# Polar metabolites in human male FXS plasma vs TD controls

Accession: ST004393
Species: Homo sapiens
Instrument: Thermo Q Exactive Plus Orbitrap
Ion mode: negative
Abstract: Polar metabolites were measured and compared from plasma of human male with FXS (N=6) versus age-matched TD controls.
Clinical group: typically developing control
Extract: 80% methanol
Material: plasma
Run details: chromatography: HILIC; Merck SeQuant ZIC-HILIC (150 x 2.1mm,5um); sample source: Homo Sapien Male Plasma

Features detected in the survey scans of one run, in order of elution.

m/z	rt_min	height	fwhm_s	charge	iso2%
239.105	4.90	1.6e5	30	-	-
263.023	4.90	1.4e5	14	1	-
140.034	4.90	1.4e5	57	-	-
410.158	4.90	1.0e5	11	-	-
381.007	4.90	8.6e4	21	-	-
72.008	4.90	8.4e4	13	-	-
84.019	4.90	7.6e4	7	-	-
149.993	4.90	6.8e4	17	-	-
226.073	4.90	1.2e5	21	-	-
152.046	4.92	1.9e5	33	-	-
155.035	4.92	1.7e5	14	-	-
151.061	4.92	1.7e5	16	-	-
185.046	4.92	1.7e5	17	-	-
199.073	4.92	1.6e5	30	-	-
170.046	4.92	1.3e5	11	-	-
212.057	4.92	1.1e5	56	-	-
281.055	4.92	1.0e5	12	-	-
115.029	4.92	9.8e4	20	-	-
147.055	4.92	9.4e4	79	-	-
121.003	4.92	8.8e4	17	-	-
187.098	4.92	8.7e4	17	-	-
189.041	4.92	8.0e4	10	-	-
216.052	4.92	7.7e4	6	-	-
122.054	4.92	7.3e4	9	-	-
79.029	4.92	7.1e4	9	-	-
99.044	4.94	9.5e4	159	-	-
231.100	4.94	7.9e4	19	-	-
158.054	4.99	1.2e5	17	-	-
197.045	4.99	1.0e5	17	-	-
165.066	4.99	1.0e5	26	-	-
94.040	4.99	9.7e4	19	-	-
100.998	4.99	9.7e4	9	-	-
207.088	4.99	7.6e4	10	-	-
162.041	4.99	7.5e4	37	-	-
139.014	4.99	7.4e4	6	-	-
144.019	4.99	7.0e4	9	-	-
216.088	5.01	3.5e5	31	-	-
116.024	5.01	2.9e5	17	-	-
201.078	5.01	2.4e5	31	-	-
158.071	5.01	2.4e5	17	-	-
146.054	5.01	2.3e5	14	-	-
164.082	5.01	2.2e5	33	-	-
139.050	5.01	2.2e5	39	-	-
94.003	5.01	2.1e5	30	-	-
166.061	5.01	2.0e5	16	-	-
147.030	5.01	2.0e5	17	-	-
211.073	5.01	1.8e5	27	-	-
169.051	5.01	1.8e5	17	-	-
107.036	5.01	1.8e5	7	-	-
176.057	5.01	1.7e5	31	-	-
177.041	5.01	1.6e5	13	-	-
205.072	5.01	1.6e5	51	-	-
98.035	5.01	1.5e5	14	-	-
203.057	5.01	1.3e5	106	-	-
176.082	5.01	1.3e5	31	-	-
213.078	5.01	1.2e5	29	-	-
201.089	5.01	1.2e5	54	-	-
94.982	5.01	1.2e5	16	-	-
117.045	5.01	1.1e5	39	-	-
215.093	5.01	1.1e5	17	-	-
137.046	5.01	1.0e5	13	-	-
115.014	5.01	1.0e5	13	-	-
218.068	5.01	9.9e4	31	-	-
119.043	5.01	9.7e4	10	-	-
190.061	5.01	9.2e4	9	-	-
126.030	5.01	9.0e4	36	-	-
220.083	5.01	8.8e4	7	-	-
92.032	5.01	8.7e4	6	-	-
178.072	5.01	8.1e4	10	-	-
117.928	5.01	7.3e4	17	-	-
255.100	5.02	1.4e5	31	-	-
90.026	5.04	7.5e5	6	-	-
135.030	5.04	6.8e5	17	-	-
187.073	5.04	1.2e5	14	-	-
174.041	5.04	1.1e5	31	-	-
249.089	5.04	9.1e4	27	-	-
94.991	5.04	7.8e4	7	-	-
170.996	5.06	5.6e5	159	-	-
155.946	5.06	3.8e5	29	-	-
156.943	5.06	2.3e5	20	-	-
139.006	5.06	2.3e5	37	-	-
286.912	5.06	2.0e5	19	-	-
234.921	5.06	1.7e5	17	-	-
137.939	5.06	1.4e5	40	-	-
176.038	5.06	1.4e5	14	-	-
312.899	5.06	7.6e4	16	-	-
172.097	5.06	7.0e4	6	-	-
411.090	5.06	6.9e4	31	1	-
293.891	5.07	1.7e5	16	1	10
80.964	5.09	7.4e5	64	-	-
174.954	5.09	5.4e5	23	-	-
208.934	5.09	3.8e5	21	-	-
233.924	5.09	2.9e5	19	-	-
292.140	5.09	1.7e5	16	1	-
370.869	5.09	1.6e5	17	1	15
210.931	5.09	1.5e5	24	-	-
258.921	5.09	6.7e4	16	-	-
294.889	5.09	9.6e4	19	-	-
292.892	5.11	8.1e5	16	-	-
310.902	5.11	5.2e5	17	-	-
122.975	5.11	3.3e5	80	-	-
270.976	5.11	3.0e5	9	-	-
288.986	5.11	2.1e5	8	-	-
91.039	5.11	1.6e5	19	-	-
221.012	5.11	1.2e5	11	-	-
103.002	5.11	9.9e4	10	-	-
133.991	5.11	9.4e4	22	-	-
269.979	5.11	8.5e4	10	-	-
139.003	5.11	8.0e4	13	-	-
137.986	5.11	7.2e4	40	-	-
149.994	5.11	6.4e4	39	-	-
311.902	5.11	9.2e4	17	-	-
288.909	5.11	7.4e4	19	-	-
152.001	5.13	3.8e5	41	-	-
174.961	5.13	1.3e5	20	-	-
194.045	5.13	1.2e5	19	-	-
134.972	5.13	9.8e4	16	-	-
197.083	5.13	8.8e4	6	-	-
187.041	5.16	5.4e5	13	-	-
194.939	5.16	2.3e5	26	-	-
207.077	5.16	8.7e4	7	-	-
152.034	5.16	6.9e4	14	-	-
94.003	5.18	2.8e5	19	-	-
146.045	5.18	1.6e5	13	-	-
115.014	5.18	1.4e5	7	-	-
186.045	5.18	1.2e5	13	-	-
190.050	5.18	1.0e5	17	-	-
137.046	5.18	8.9e4	19	-	-
304.053	5.21	1.6e5	7	-	-
131.090	5.23	7.4e5	6	-	-
76.003	5.23	3.6e5	6	-	-
267.110	5.23	1.5e5	24	-	-
97.003	5.23	9.2e4	10	-	-
96.044	5.23	9.1e4	10	-	-
94.040	5.23	8.1e4	9	-	-
107.049	5.23	7.0e4	10	-	-
149.054	5.23	6.5e4	7	-	-
123.901	5.25	2.9e5	6	-	-
172.051	5.25	8.5e4	13	-	-
306.058	5.25	8.4e4	7	-	-
283.164	5.25	8.0e4	10	-	-
89.032	5.25	7.6e4	7	-	-
100.003	5.25	6.9e4	11	-	-
178.072	5.25	6.9e4	7	-	-
139.014	5.25	6.7e4	7	-	-
94.992	5.28	1.3e5	20	-	-
314.931	5.28	1.3e5	22	-	-
404.105	5.28	1.2e5	15	-	-
204.981	5.28	1.1e5	19	-	-
315.928	5.28	9.5e4	20	-	-
373.898	5.28	6.9e4	20	-	-
130.081	5.30	1.3e5	6	-	-
130.091	5.30	1.3e5	11	-	-
144.045	5.30	1.2e5	20	-	-
95.060	5.30	9.8e4	47	-	-
105.018	5.30	9.0e4	44	-	-
219.088	5.30	7.4e4	7	-	-
92.032	5.30	7.3e4	11	-	-
235.953	5.33	7.0e5	23	-	-
209.948	5.33	3.3e5	9	-	-
162.939	5.33	1.1e5	7	-	-
207.088	5.33	9.7e4	7	-	-
190.061	5.33	8.7e4	17	-	-
238.073	5.33	7.2e4	4	-	-
257.935	5.33	6.9e4	10	-	-
329.085	5.33	6.7e4	16	-	-
295.920	5.35	7.7e4	17	-	-
392.908	5.35	6.8e4	17	-	-
225.926	5.35	6.6e4	9	-	-
215.064	5.37	1.2e5	14	-	-
115.029	5.37	1.1e5	11	-	-
158.054	5.37	1.1e5	13	-	-
144.019	5.37	1.0e5	17	-	-
89.026	5.37	9.1e4	6	-	-
189.041	5.37	8.5e4	10	-	-
178.073	5.37	8.1e4	6	-	-
95.012	5.37	7.6e4	7	-	-
187.073	5.40	7.2e4	9	-	-
130.081	5.42	1.2e5	26	-	-
99.044	5.42	8.9e4	16	-	-
313.931	5.43	7.8e5	23	-	-
122.071	5.44	2.1e5	31	-	-
391.909	5.44	1.9e5	22	-	-
143.070	5.47	8.9e4	24	-	-
322.069	5.47	7.8e4	10	-	-
116.034	5.49	4.6e5	20	-	-
213.012	5.52	1.2e5	10	-	-
133.051	5.54	7.6e5	6	-	-
184.097	5.54	3.7e5	16	-	-
307.048	5.54	1.5e5	16	2	-
118.003	5.54	1.4e5	34	-	-
149.035	5.54	1.2e5	23	-	-
100.984	5.54	1.1e5	33	-	-
94.992	5.54	9.2e4	16	-	-
158.054	5.54	8.4e4	14	-	-
92.032	5.54	7.2e4	10	-	-
615.103	5.54	9.6e4	23	1	-
281.112	5.56	8.0e4	10	-	-
134.972	5.56	7.3e4	17	-	-
162.041	5.56	6.9e4	23	-	-
139.014	5.56	6.9e4	10	-	-
489.035	5.57	1.2e5	13	1	15
388.116	5.57	8.1e4	10	1	-
119.034	5.59	5.3e5	21	-	-
151.006	5.59	3.5e5	16	-	-
279.060	5.59	2.6e5	10	1	-
361.968	5.59	2.3e5	14	1	12
150.016	5.59	1.6e5	13	-	-
155.009	5.59	1.6e5	13	-	-
196.072	5.59	9.4e4	17	-	-
379.978	5.61	5.8e5	14	1	-
149.045	5.61	5.7e5	14	-	-
411.057	5.61	2.2e5	15	1	13
303.000	5.61	2.2e5	13	1	-
201.113	5.61	1.4e5	19	-	-
395.132	5.62	6.7e4	14	-	-
108.019	5.63	5.8e5	21	-	-
137.103	5.63	5.0e5	17	-	-
304.053	5.63	3.2e5	17	1	-
197.067	5.63	2.3e5	17	-	-
104.024	5.63	1.4e5	14	-	-
94.040	5.63	1.3e5	7	-	-
140.985	5.63	1.3e5	16	-	-
97.003	5.63	1.3e5	16	-	-
239.087	5.63	1.1e5	16	-	-
130.091	5.63	1.1e5	7	-	-
122.054	5.63	1.0e5	6	-	-
165.066	5.63	9.2e4	27	-	-
220.083	5.63	8.3e4	9	-	-
137.071	5.63	8.1e4	7	-	-
164.065	5.63	7.7e4	7	-	-
136.990	5.63	6.8e4	6	-	-
126.904	5.66	4.2e5	13	-	-
129.031	5.66	3.0e5	24	-	-
76.003	5.66	2.5e5	11	-	-
164.082	5.66	2.2e5	19	-	-
146.054	5.66	2.1e5	26	-	-
303.998	5.66	1.4e5	14	-	-
72.992	5.66	1.2e5	17	-	-
201.089	5.66	1.2e5	10	-	-
172.070	5.66	1.1e5	13	-	-
186.078	5.68	7.6e5	23	1	-
146.071	5.68	5.6e5	7	-	-
189.077	5.68	5.3e5	16	-	-
119.024	5.68	4.5e5	7	-	-
158.046	5.68	3.5e5	9	-	-
225.089	5.68	3.3e5	8	-	-
135.055	5.68	3.2e5	23	-	-
214.073	5.68	3.0e5	23	-	-
133.059	5.68	2.8e5	7	-	-
201.077	5.68	2.8e5	17	-	-
196.062	5.68	2.7e5	14	-	-
89.013	5.68	2.7e5	7	-	-
161.082	5.68	2.7e5	16	-	-
156.056	5.68	2.6e5	9	-	-
128.071	5.68	2.4e5	17	-	-
158.035	5.68	2.3e5	7	-	-
169.051	5.68	2.2e5	7	-	-
228.089	5.68	2.2e5	13	-	-
155.035	5.68	2.2e5	7	-	-
212.094	5.68	2.1e5	23	-	-
142.040	5.68	2.1e5	7	-	-
158.071	5.68	1.9e5	21	-	-
193.072	5.68	1.8e5	222	-	-
199.062	5.68	1.7e5	16	-	-
205.072	5.68	1.7e5	9	-	-
147.030	5.68	1.7e5	28	-	-
243.100	5.68	1.7e5	11	-	-
185.046	5.68	1.4e5	16	-	-
230.068	5.68	1.4e5	15	-	-
172.051	5.68	1.3e5	6	-	-
182.046	5.68	1.3e5	10	-	-
115.029	5.68	1.3e5	6	-	-
176.082	5.68	1.3e5	10	-	-
251.105	5.68	1.3e5	7	1	-
242.104	5.68	1.3e5	80	-	-
170.046	5.68	1.3e5	14	-	-
217.072	5.68	1.3e5	13	-	-
197.082	5.68	1.2e5	7	-	-
140.045	5.68	1.2e5	17	-	-
267.100	5.68	1.2e5	5	-	-
213.078	5.68	1.1e5	26	-	-
126.055	5.68	1.1e5	56	-	-
190.061	5.68	1.1e5	14	-	-
150.041	5.68	1.0e5	9	-	-
253.084	5.68	9.8e4	31	-	-
160.070	5.68	9.1e4	6	-	-
117.045	5.68	9.0e4	11	-	-
226.109	5.68	8.9e4	13	-	-
246.099	5.68	8.0e4	23	-	-
100.003	5.68	8.0e4	18	-	-
268.095	5.68	7.9e4	4	-	-
239.068	5.68	7.7e4	7	-	-
222.078	5.68	7.7e4	17	1	-
112.014	5.68	7.7e4	19	-	-
254.105	5.68	7.2e4	17	-	-
227.093	5.68	7.1e4	80	-	-
215.056	5.68	7.0e4	20	-	-
242.068	5.68	7.0e4	9	-	-
206.068	5.68	6.9e4	6	-	-
235.083	5.68	6.4e4	3	-	-
240.089	5.69	1.1e5	16	-	-
269.116	5.69	8.1e4	24	-	-
80.964	5.71	6.8e5	130	-	-
169.097	5.71	3.9e5	96	-	-
178.072	5.71	1.3e5	24	-	-
94.976	5.71	1.3e5	9	-	-
128.029	5.71	1.2e5	14	-	-
354.107	5.71	9.9e4	13	1	-
109.028	5.71	9.8e4	46	-	-
123.030	5.71	8.2e4	6	-	-
126.027	5.71	7.8e4	30	-	-
187.098	5.71	7.8e4	7	-	-
310.097	5.73	8.5e4	14	-	-
206.045	5.73	8.2e4	14	-	-
381.076	5.73	9.8e4	17	1	-
150.039	5.75	1.6e5	13	-	-
411.090	5.75	8.0e4	32	-	-
154.057	5.78	3.7e5	11	-	-
137.023	5.78	1.0e5	16	-	-
217.061	5.78	8.8e4	6	-	-
399.986	5.78	7.8e4	16	-	-
235.073	5.78	7.5e4	20	-	-
320.162	5.78	7.3e4	10	-	-
313.093	5.78	1.8e5	13	1	-
455.026	5.80	1.2e5	13	1	12
142.065	5.80	9.3e4	14	-	-
429.155	5.81	4.1e5	13	1	3
399.030	5.81	6.5e4	21	-	-
126.019	5.82	6.0e5	13	-	-
225.064	5.82	4.2e5	18	1	-
116.049	5.82	3.0e5	16	-	-
158.060	5.82	2.8e5	19	-	-
187.072	5.82	2.1e5	13	-	-
414.171	5.82	1.9e5	16	1	-
232.084	5.82	1.4e5	6	-	-
328.023	5.82	1.2e5	11	-	-
180.077	5.82	9.4e4	11	-	-
199.097	5.82	8.4e4	20	-	-
119.043	5.82	8.2e4	6	-	-
238.084	5.82	7.9e4	4	-	-
265.094	5.82	6.8e4	14	-	-
224.057	5.82	6.6e4	7	-	-
185.056	5.85	1.3e5	16	-	-
220.101	5.85	8.8e4	29	-	-
317.996	5.85	8.3e4	10	-	-
272.883	5.85	8.1e4	103	-	-
157.076	5.85	7.1e4	6	-	-
343.064	5.85	6.7e4	30	-	-
437.015	5.87	1.3e5	13	-	-
243.992	5.87	8.6e4	12	-	-
204.981	5.90	1.3e5	13	-	-
249.007	5.90	1.1e5	11	-	-
132.029	5.90	9.3e4	14	-	-
195.905	5.90	8.5e4	23	-	-
152.034	5.90	7.8e4	34	-	-
84.044	5.90	7.6e4	7	-	-
133.051	5.92	6.8e5	16	-	-
203.092	5.92	1.4e5	16	-	-
162.030	5.92	1.2e5	17	-	-
169.051	5.92	1.1e5	14	-	-
218.068	5.92	9.2e4	13	-	-
265.057	5.92	7.6e4	20	-	-
138.038	5.92	6.6e4	10	-	-
96.976	5.94	7.9e5	60	-	-
93.045	5.94	2.8e5	19	-	-
173.056	5.94	1.4e5	29	-	-
376.934	5.94	1.2e5	10	-	-
215.023	5.94	1.1e5	13	-	-
167.034	5.94	9.8e4	13	-	-
137.023	5.94	9.8e4	30	-	-
235.953	5.94	7.7e4	10	-	-
298.957	5.94	7.7e4	6	-	-
187.097	5.94	6.9e4	6	-	-
106.980	5.97	4.7e5	104	-	-
79.956	5.97	2.0e5	24	-	-
94.992	5.97	1.3e5	21	-	-
100.984	5.97	1.0e5	81	-	-
115.050	5.97	7.5e4	10	-	-
137.035	5.99	6.8e5	21	-	-
307.994	5.99	2.2e5	12	-	-
278.125	6.01	1.7e5	13	1	-
134.972	6.01	6.8e4	16	-	-
134.027	6.04	5.8e5	16	-	-
255.088	6.04	4.1e5	16	1	-
172.949	6.04	8.8e4	20	-	-
119.043	6.04	7.1e4	7	-	-
164.034	6.04	6.9e4	14	-	-
91.029	6.06	8.0e5	6	-	-
187.006	6.06	1.5e5	11	-	-
199.062	6.06	1.4e5	10	-	-
122.071	6.06	1.0e5	13	-	-
167.979	6.06	9.7e4	7	-	-
170.046	6.06	8.9e4	7	-	-
142.040	6.06	8.3e4	9	-	-
188.093	6.06	7.7e4	14	-	-
219.088	6.06	7.1e4	6	-	-
147.055	6.06	6.8e4	7	-	-
220.083	6.06	6.5e4	9	-	-
312.172	6.09	1.8e5	84	-	-
